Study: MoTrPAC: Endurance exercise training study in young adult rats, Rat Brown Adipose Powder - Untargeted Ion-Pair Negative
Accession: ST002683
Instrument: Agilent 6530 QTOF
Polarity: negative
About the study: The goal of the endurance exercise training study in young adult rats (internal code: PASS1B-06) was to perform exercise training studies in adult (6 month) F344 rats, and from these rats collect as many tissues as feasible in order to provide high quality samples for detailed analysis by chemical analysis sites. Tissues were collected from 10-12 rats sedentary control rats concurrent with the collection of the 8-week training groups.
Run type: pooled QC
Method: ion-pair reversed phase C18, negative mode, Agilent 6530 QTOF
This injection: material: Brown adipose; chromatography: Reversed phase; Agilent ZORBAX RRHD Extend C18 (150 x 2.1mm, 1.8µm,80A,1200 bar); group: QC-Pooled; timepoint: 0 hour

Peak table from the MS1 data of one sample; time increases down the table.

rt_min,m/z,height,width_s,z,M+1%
10.65,657.095,3.1e3,7,1,39
10.65,1086.023,2.8e3,6,1,43
10.65,1129.988,2.5e3,5,-,-
10.66,653.112,9.4e3,8,1,27
10.66,836.121,8.8e3,7,1,40
10.66,707.076,8.2e3,5,1,23
10.66,826.078,6.3e3,6,1,33
10.66,858.103,3.9e3,6,-,-
10.66,822.107,3.7e3,6,-,-
10.66,823.084,3.7e3,5,1,53
10.68,933.984,9.3e3,7,1,39
10.68,709.060,8.3e3,6,1,32
10.68,909.099,7.5e3,7,-,-
10.68,651.052,3.7e3,6,-,-
10.68,731.044,2.6e3,5,-,-
10.68,786.062,2.5e3,4,-,-
10.68,931.087,2.4e3,5,-,-
10.70,810.060,2.6e3,7,1,56
10.70,421.022,2.3e3,6,-,-
10.71,976.087,3.9e3,7,1,36
10.73,891.110,1.0e4,7,1,35
10.73,495.102,8.4e3,6,2,38
10.73,885.094,2.8e3,7,1,33
10.73,828.111,2.7e3,6,-,-
10.73,497.066,2.4e3,8,-,-
10.73,501.007,2.2e3,8,-,-
10.75,591.032,6.7e3,6,-,-
10.75,982.071,5.1e3,8,-,-
10.76,620.021,6.7e3,6,-,-
10.76,241.073,3.1e3,6,-,-
10.78,660.012,8.9e3,7,1,25
10.78,776.076,3.7e3,7,1,31
10.78,652.066,2.1e3,6,-,-
10.80,514.038,4.1e3,7,-,-
10.81,665.042,6.9e3,6,1,29
10.81,750.080,4.0e3,6,1,38
10.81,940.125,2.8e3,5,-,-
10.81,917.060,2.7e3,6,-,-
10.83,213.964,5.9e3,5,-,-
10.84,417.119,4.0e3,6,-,-
10.84,484.028,3.7e3,6,-,-
10.84,504.944,2.9e3,9,-,-
10.86,352.968,7.4e3,11,-,-
10.86,621.905,3.8e3,6,-,-
10.86,533.026,3.5e3,6,-,-
10.86,719.907,2.4e3,7,-,-
10.88,755.074,4.0e3,6,-,-
10.88,634.929,3.1e3,9,-,-
10.89,859.963,5.9e3,9,1,27
10.89,1100.912,2.5e3,7,-,-
10.91,628.913,3.8e3,14,-,-
10.91,624.905,3.7e3,15,-,-
10.91,881.945,2.8e3,8,1,25
10.91,758.062,2.7e3,10,-,-
10.91,989.958,2.6e3,15,-,-
10.93,625.939,3.1e3,10,-,-
10.94,1072.913,7.7e3,9,1,29
10.94,1068.905,6.4e3,9,1,34
10.94,1049.983,5.2e3,9,-,-
10.94,520.005,4.8e3,9,-,-
10.94,621.923,4.4e3,5,-,-
10.94,524.963,2.3e3,5,-,-
10.96,606.931,1.1e4,10,1,19
10.96,771.948,8.7e3,7,1,20
10.96,549.952,3.8e3,16,-,-
10.96,1042.949,3.1e3,6,2,68
10.96,264.952,2.9e3,6,-,-
10.96,1027.003,2.9e3,5,-,-
10.96,907.095,2.3e3,8,1,64
10.98,652.047,1.2e4,6,1,20
10.98,520.008,5.5e3,10,-,-
10.98,561.908,5.3e3,9,1,25
10.98,1159.043,2.8e3,6,1,40
10.98,542.989,2.6e3,14,-,-
10.98,793.930,2.5e3,6,1,28
10.98,559.904,2.5e3,14,-,-
10.98,1063.901,2.2e3,9,-,-
10.99,241.085,2.8e3,4,-,-
11.01,835.041,6.8e3,6,1,23
11.01,1057.949,5.2e3,12,-,-
11.01,618.923,2.5e3,12,-,-
11.03,1087.879,4.5e3,8,1,46
11.03,739.202,3.6e3,12,-,-
11.03,790.135,2.6e3,6,-,-
11.04,558.900,1.1e4,10,-,-
11.04,621.896,8.1e3,9,1,22
11.04,1078.928,6.4e3,14,1,38
11.04,1100.912,2.8e3,7,1,38
11.06,697.924,2.3e3,8,-,-
11.08,130.993,2.2e3,4,-,-
11.09,634.929,4.7e3,10,1,15
11.09,719.906,3.2e3,9,1,20
11.09,643.878,2.2e3,11,-,-
11.11,222.081,3.8e3,5,-,-
11.11,1000.108,2.8e3,8,1,59
11.11,1147.134,2.6e3,7,1,66
11.13,146.966,7.4e3,7,-,-
11.13,784.073,4.5e3,6,1,34
11.13,772.176,3.4e3,6,-,-
11.14,683.128,1.0e4,4,-,-
